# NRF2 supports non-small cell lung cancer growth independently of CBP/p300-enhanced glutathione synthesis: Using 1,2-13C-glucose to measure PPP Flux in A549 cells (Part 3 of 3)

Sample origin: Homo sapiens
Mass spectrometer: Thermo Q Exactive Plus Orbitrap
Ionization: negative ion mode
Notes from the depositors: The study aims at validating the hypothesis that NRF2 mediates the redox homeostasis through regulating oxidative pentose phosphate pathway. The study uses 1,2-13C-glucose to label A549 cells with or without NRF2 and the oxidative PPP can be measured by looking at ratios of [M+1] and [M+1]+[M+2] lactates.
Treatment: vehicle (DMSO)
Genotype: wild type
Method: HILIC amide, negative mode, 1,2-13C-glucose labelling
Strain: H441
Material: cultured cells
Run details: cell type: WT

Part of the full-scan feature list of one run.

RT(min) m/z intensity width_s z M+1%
0.20 171.138 4.5e5 104 - -
0.20 61.017 5.0e6 6 - -
0.22 65.013 2.1e6 2 - -
0.22 119.034 3.9e5 4 - -
0.23 158.911 2.2e6 41 - -
0.23 117.928 1.0e6 7 - -
0.23 165.018 8.8e5 57 - -
0.23 87.002 3.0e5 21 - -
0.24 119.016 8.9e5 7 - -
0.24 142.019 3.1e5 59 - -
0.24 248.847 3.5e5 6 - -
0.24 143.107 6.7e5 60 - -
0.24 69.008 4.8e5 19 - -
0.25 129.091 7.6e5 18 - -
0.26 135.970 7.4e5 2 - -
0.26 65.013 2.3e6 2 - -
0.27 61.017 4.9e6 1 - -
0.27 113.034 3.1e5 44 - -
0.28 135.970 8.5e5 1 - -
0.28 115.039 4.8e5 23 - -
0.28 119.034 3.6e5 1 - -
0.30 65.013 2.5e6 2 - -
0.30 249.100 3.6e5 6 - -
0.30 134.046 1.6e6 3 - -
0.33 135.970 9.5e5 5 - -
0.34 116.933 3.7e5 11 - -
0.34 117.928 1.1e6 6 - -
0.34 82.953 1.0e6 26 - -
0.34 129.055 4.1e5 14 - -
0.34 185.154 4.1e5 118 - -
0.34 65.013 2.6e6 3 - -
0.34 134.046 1.7e6 4 - -
0.34 119.016 9.4e5 5 - -
0.34 248.846 3.7e5 4 - -
0.35 119.034 4.0e5 5 - -
0.35 210.931 3.2e5 39 - -
0.36 401.078 1.8e6 46 - -
0.36 429.073 6.0e5 46 - -
0.37 91.029 4.2e5 25 - -
0.38 61.017 5.1e6 1 - -
0.38 179.037 3.6e5 60 - -
0.38 249.100 3.5e5 5 - -
0.38 135.970 8.0e5 2 - -
0.40 172.957 1.1e6 40 - -
0.40 154.993 3.3e5 27 - -
0.41 119.034 3.9e5 2 - -
0.41 143.070 3.4e5 30 - -
0.42 119.016 9.9e5 7 - -
0.42 208.934 7.4e5 39 - -
0.42 232.925 5.3e5 40 - -
0.42 129.055 4.2e5 13 - -
0.42 119.034 3.7e5 2 - -
0.42 256.961 3.3e5 38 - -
0.42 248.846 3.6e5 6 - -
0.44 65.013 2.3e6 5 - -
0.45 235.953 3.2e5 40 - -
0.45 196.994 3.2e5 39 - -
0.46 117.928 1.1e6 7 - -
0.47 135.970 8.6e5 6 - -
0.47 249.100 3.7e5 6 - -
0.48 117.928 1.2e6 2 - -
0.48 98.024 6.4e5 15 - -
0.48 119.034 4.0e5 6 - -
0.49 65.013 2.4e6 1 - -
0.51 65.013 2.7e6 1 - -
0.52 116.933 3.3e5 10 - -
0.52 117.928 1.1e6 4 - -
0.53 65.013 2.6e6 7 - -
0.53 248.846 3.6e5 7 - -
0.54 155.001 2.4e6 46 - -
0.54 119.016 9.8e5 8 - -
0.54 402.082 4.8e5 42 - -
0.55 134.046 1.6e6 20 - -
0.55 119.946 4.4e5 39 - -
0.55 118.926 3.2e5 57 - -
0.56 129.091 6.1e5 15 - -
0.58 135.970 8.4e5 2 - -
0.58 119.034 3.7e5 5 - -
0.60 117.928 1.1e6 2 - -
0.60 135.970 8.4e5 2 - -
0.62 117.928 1.1e6 1 1 10
0.62 248.845 3.6e5 2 - -
0.64 119.016 9.1e5 2 - -
0.65 65.013 2.2e6 2 - -
0.65 134.894 4.9e5 12 - -
0.65 249.100 3.6e5 9 - -
0.65 117.928 1.2e6 2 - -
0.65 135.970 7.7e5 2 - -
0.66 119.016 8.2e5 1 - -
0.67 65.013 2.3e6 2 - -
0.68 135.970 8.3e5 4 - -
0.68 248.846 3.7e5 5 - -
0.68 119.034 3.7e5 4 - -
0.69 305.082 7.1e5 3 1 20
0.69 117.928 1.1e6 2 - -
0.71 117.928 1.1e6 1 - -
0.72 249.100 3.7e5 6 - -
0.73 347.044 8.5e5 40 2 48
0.74 65.013 1.7e6 2 - -
0.74 213.055 6.2e5 3 1 16
0.74 135.970 8.7e5 8 - -
0.75 117.928 1.2e6 3 - -
0.77 65.013 1.9e6 3 - -
0.77 248.962 6.2e5 41 - -
0.77 248.846 3.6e5 6 - -
0.78 194.905 2.2e6 40 - -
0.79 114.933 5.5e5 25 - -
0.79 167.931 3.2e5 40 - -
0.80 117.928 1.1e6 3 - -
0.81 119.016 1.0e6 3 1 6
0.82 61.017 4.4e6 1 - -
0.83 87.002 8.0e5 1 - -
0.83 98.948 3.3e5 3 - -
0.84 659.249 3.6e5 3 1 39
0.84 570.260 8.3e5 4 1 30
0.84 567.286 3.8e5 3 1 31
0.84 585.208 3.6e5 3 1 49
0.85 253.083 8.9e5 3 - -
0.85 265.148 7.7e5 3 - -
0.85 311.169 6.4e5 4 - -
0.86 119.016 8.6e5 4 - -
0.86 297.153 4.0e5 3 1 25
0.87 65.013 1.9e6 2 - -
0.87 87.002 1.9e6 3 - -
0.87 134.894 8.6e5 17 - -
0.87 325.184 5.0e5 4 1 20
0.87 86.006 3.8e5 4 - -
0.87 117.928 9.4e5 2 - -
0.88 212.979 2.4e6 58 - -
0.88 209.085 3.5e5 3 - -
0.88 187.006 4.9e5 3 1 8
0.88 272.883 3.1e5 5 - -
0.89 172.991 7.5e5 3 1 11
0.89 195.905 3.0e5 6 - -
0.90 182.009 6.0e5 3 1 11
0.90 135.970 3.0e6 4 1 2
0.91 119.016 9.1e5 3 - -
0.92 251.096 4.0e5 4 - -
0.92 65.013 2.1e6 3 - -
0.92 213.963 3.5e5 3 - -
0.92 176.997 3.5e5 6 - -
0.92 248.846 3.4e5 6 - -
0.93 114.935 4.2e6 1 - -
0.93 116.933 1.8e6 1 - -
0.93 117.928 1.1e6 9 - -
0.93 148.905 5.7e5 1 - -
0.93 144.991 5.0e5 3 - -
0.93 134.046 1.4e6 9 - -
0.94 146.907 2.8e6 3 1 2
0.94 92.995 5.8e5 4 - -
0.95 235.841 6.1e5 3 - -
0.95 237.839 4.7e5 5 - -
0.96 283.264 4.5e6 57 1 19
0.96 103.955 1.1e6 7 - -
0.96 68.994 6.2e5 4 - -
0.96 269.131 5.2e5 3 1 17
0.96 281.249 3.5e5 59 - -
0.96 91.938 3.4e5 7 - -
0.96 214.832 2.0e6 5 - -
0.96 212.834 1.8e6 5 - -
0.96 206.870 4.7e5 5 1 11
0.96 435.805 4.2e5 5 - -
0.96 374.245 3.6e5 3 1 20
0.96 214.144 3.3e5 3 - -
0.96 312.731 4.0e5 3 - -
0.96 314.729 3.3e5 3 1 36
0.97 65.013 1.7e6 3 - -
0.97 304.770 9.1e5 3 - -
0.97 216.830 8.1e5 5 - -
0.97 158.060 6.8e5 2 - -
0.97 303.765 6.5e5 4 - -
0.97 241.217 5.7e5 37 - -
0.97 351.221 3.0e5 3 - -
0.97 61.017 4.8e6 1 1 3
0.97 223.028 4.4e6 2 - -
0.97 123.901 3.2e6 12 - -
0.97 294.800 2.6e6 4 1 6
0.97 126.904 2.4e6 3 - -
0.97 236.879 1.6e6 6 - -
0.97 215.837 1.5e6 3 - -
0.97 240.058 1.4e6 2 - -
0.97 306.769 8.1e5 3 - -
0.97 217.835 6.9e5 4 - -
0.97 225.025 4.2e5 2 - -
0.97 305.763 4.2e5 3 - -
0.97 125.096 4.1e5 3 - -
0.97 301.767 3.5e5 4 - -
0.98 147.946 2.2e6 7 1 4
0.98 292.802 1.9e6 5 - -
0.98 89.940 6.2e5 11 - -
0.98 129.091 5.9e5 44 - -
0.98 224.027 5.7e5 2 1 13
0.98 105.954 5.5e5 7 - -
0.98 323.190 5.4e5 2 - -
0.98 437.802 4.8e5 5 1 47
0.98 309.205 4.2e5 3 - -
0.99 207.865 3.3e6 5 - -
0.99 155.001 2.2e6 4 - -
0.99 126.904 2.2e6 2 - -
0.99 238.877 1.6e6 6 1 5
0.99 119.975 1.1e6 3 - -
0.99 296.798 1.1e6 4 - -
0.99 119.016 9.3e5 14 - -
0.99 213.186 4.0e5 54 - -
0.99 383.733 3.3e5 4 - -
0.99 473.218 6.5e5 2 1 29
0.99 178.873 3.1e5 6 - -
1.00 204.872 5.1e5 5 - -
1.00 91.029 4.1e5 22 - -
1.00 119.034 3.8e5 17 - -
1.00 339.904 4.2e6 18 - -
1.00 428.837 9.4e5 6 - -
1.00 181.991 7.6e5 4 - -
1.00 185.027 6.3e5 4 - -
1.00 199.170 6.2e5 5 1 14
1.00 198.113 4.0e5 3 - -
1.00 240.875 3.9e5 5 - -
1.00 61.017 5.1e6 4 - -
1.00 426.839 1.3e6 6 - -
1.00 207.012 4.8e5 3 - -
1.00 338.910 3.1e5 7 - -
1.01 148.906 4.8e5 7 - -
1.02 401.078 7.2e5 10 1 27
1.02 347.044 5.7e5 6 - -
1.02 128.996 5.2e5 4 - -
1.02 370.916 3.1e5 7 - -
1.02 165.040 3.3e6 2 1 5
1.02 127.000 1.1e6 15 - -
1.02 225.062 7.2e5 2 - -
1.02 166.040 4.1e5 2 - -
1.03 199.006 1.1e6 4 - -
1.03 117.928 9.3e5 2 - -
1.03 137.023 4.5e5 3 - -
1.03 132.867 4.2e5 11 - -
1.03 68.013 3.3e5 3 - -
1.04 159.065 3.0e6 4 - -
1.04 121.028 8.0e5 6 - -
1.05 391.237 6.3e5 3 1 26
1.05 415.282 1.8e6 3 1 23
1.05 293.176 1.6e6 3 1 17
1.05 418.256 1.5e6 3 1 22
1.05 447.135 1.2e6 3 1 21
1.05 323.234 4.3e5 4 1 22
1.06 153.981 1.3e6 2 - -
1.06 200.049 1.1e6 2 1 14
1.06 242.150 5.9e5 3 - -
1.06 291.041 4.7e5 2 - -
1.06 167.931 4.1e5 6 - -
1.06 96.959 1.1e6 4 - -
1.06 228.045 6.8e5 2 1 12
1.07 157.122 3.6e6 3 1 11
1.07 82.953 3.2e6 4 - -
1.07 174.022 1.2e6 3 - -
1.08 84.950 1.2e6 4 - -
1.10 589.382 6.7e5 7 1 34
1.10 143.070 4.6e5 6 - -
1.10 213.149 3.1e5 4 - -
1.10 249.100 3.1e5 6 - -
1.11 134.894 2.7e6 2 - -
1.11 136.891 8.1e5 4 - -
1.11 135.894 3.2e5 4 - -
1.11 162.913 1.5e6 1 - -
1.12 170.118 1.6e6 3 1 11
1.12 85.028 3.5e5 7 - -
1.12 401.266 4.6e6 3 1 24
1.12 204.981 2.6e6 5 1 6
1.12 289.959 5.0e5 4 - -
1.12 231.943 4.4e5 3 - -
1.13 209.948 1.1e6 3 1 12
1.13 110.975 1.5e6 4 - -
1.13 319.126 1.1e6 2 1 15
1.13 128.941 6.6e5 4 - -
1.13 240.902 4.3e5 3 - -
1.13 453.228 3.9e5 2 - -
1.14 115.002 2.7e6 5 1 10
1.14 134.894 2.2e6 3 - -
1.14 129.018 9.3e5 5 1 9
1.14 243.899 7.3e5 6 - -
1.14 291.041 4.8e5 4 - -
1.14 256.130 4.3e5 3 - -
1.14 233.114 3.2e5 5 - -
1.14 115.920 2.7e6 3 - -
1.14 248.894 2.2e6 3 - -
1.14 353.049 2.2e6 3 1 18
1.14 250.892 9.9e5 4 - -
1.14 71.013 6.1e5 4 - -
1.14 276.120 5.3e5 2 - -
1.14 200.129 3.4e5 2 - -
1.14 162.913 3.0e6 3 1 12
1.14 213.124 2.0e6 2 1 14
1.14 159.918 1.3e6 3 - -
1.14 182.045 9.5e5 3 - -
1.14 406.257 8.8e5 2 1 25
1.14 245.895 4.0e5 3 - -
1.14 242.007 3.3e5 2 - -
1.14 425.124 3.1e5 6 - -
1.14 116.920 3.1e5 3 - -
1.14 186.905 3.1e5 6 - -
1.14 143.990 3.1e5 7 - -
1.15 61.017 4.5e6 1 - -
1.15 387.250 8.5e5 4 1 18
1.15 305.136 4.8e5 2 - -
1.15 302.136 3.2e5 2 - -
1.15 152.918 6.9e5 5 - -
1.15 431.251 4.0e5 2 1 24
1.16 560.876 1.5e6 7 1 6
1.16 150.920 1.5e6 5 - -
1.16 62.984 6.3e5 5 - -
1.16 239.854 5.8e5 4 - -
1.16 148.906 4.5e5 4 - -
1.16 241.852 4.4e5 4 - -
1.16 63.930 4.0e5 1 - -
1.16 572.392 3.6e5 3 1 47
1.16 159.886 3.3e5 7 - -
1.17 130.058 3.1e6 2 - -
1.17 427.245 4.8e5 4 1 27
1.17 408.235 6.9e5 2 1 20
1.17 818.592 4.7e5 3 1 49
1.18 256.119 2.8e6 4 1 14
1.18 557.356 5.1e5 2 - -
1.18 490.252 4.4e5 2 1 18
1.18 306.921 4.7e5 3 - -
1.18 437.803 4.4e5 6 - -
1.18 435.805 3.7e5 6 - -
1.18 219.986 3.6e5 2 - -
1.18 447.246 5.1e6 2 1 20
1.18 61.017 4.7e6 3 - -
1.18 447.282 1.4e6 2 1 26
1.18 217.988 6.9e5 2 - -
1.18 790.562 5.0e5 2 1 43
1.18 308.920 3.7e5 3 - -
1.18 448.267 3.4e5 2 - -
1.18 420.272 3.1e5 2 - -
1.19 577.383 9.9e5 2 1 30
1.19 376.209 8.1e5 2 1 21
1.19 476.260 4.2e5 2 - -
1.19 95.951 9.3e5 2 - -
1.19 332.146 6.8e5 2 1 19
1.19 263.046 5.0e5 2 - -
1.19 168.102 3.2e5 2 - -
1.20 561.351 1.8e6 2 1 31
1.20 418.220 1.3e6 2 1 15
1.20 112.954 5.1e5 2 - -
1.20 179.055 3.1e5 40 - -
1.21 462.246 5.2e5 2 1 28
1.21 133.991 3.6e5 3 - -
1.21 348.122 1.1e6 2 1 12
1.21 237.062 5.9e5 2 - -
1.21 258.002 5.0e5 2 - -
1.21 746.493 3.2e5 2 - -
1.22 433.267 2.4e6 3 1 21
1.22 285.126 2.2e6 2 1 21
1.22 185.118 4.4e5 3 - -
1.22 265.075 6.9e5 3 - -
1.22 148.906 5.5e5 3 - -
1.22 154.993 4.8e5 3 - -
1.22 618.409 3.1e5 2 - -
1.22 392.241 3.2e6 2 1 19
1.22 134.894 2.0e6 4 - -
1.22 171.102 8.4e5 4 - -
1.22 463.277 6.8e5 1 1 19
1.22 267.091 6.6e5 4 - -
1.22 215.014 4.2e5 3 - -
1.23 289.102 2.3e6 2 1 17
1.23 173.118 1.9e6 1 - -
1.23 396.087 1.9e6 2 1 21
1.23 389.266 1.2e6 2 1 23
1.23 346.872 7.4e5 10 - -
1.23 94.994 5.8e5 2 - -
1.23 604.394 4.9e5 2 - -
1.23 563.367 4.9e5 2 1 32
1.23 303.766 4.3e5 2 - -
1.23 259.166 3.1e6 2 1 14
1.23 619.393 3.0e6 2 1 36
1.23 297.135 2.8e6 2 1 15
1.23 556.397 2.2e6 2 1 32
1.23 214.832 1.8e6 12 - -
1.23 357.156 1.4e6 2 1 16
1.23 242.176 1.3e6 2 1 14
1.23 761.583 9.5e5 2 1 40
1.23 462.283 8.0e5 2 - -
1.23 399.287 6.6e5 2 - -
1.23 199.145 6.1e5 2 - -
1.23 348.870 5.1e5 11 - -
1.23 443.171 5.1e5 2 1 36
1.23 433.017 4.4e5 2 - -
1.23 430.293 4.0e5 2 1 24
1.23 185.045 3.5e5 2 - -
1.24 528.274 9.6e5 2 1 25
1.24 385.271 8.7e5 2 1 27
1.24 506.287 5.5e5 2 1 22
1.24 259.109 5.5e5 2 - -
1.24 245.151 4.6e5 2 - -
1.24 149.060 4.4e5 7 - -
1.24 510.355 3.8e5 2 1 31
1.24 223.798 3.4e5 4 - -
1.24 255.114 3.4e5 2 - -
1.24 123.901 4.1e6 10 - -
1.24 419.252 1.8e6 2 1 20
1.24 321.142 1.2e6 2 1 17
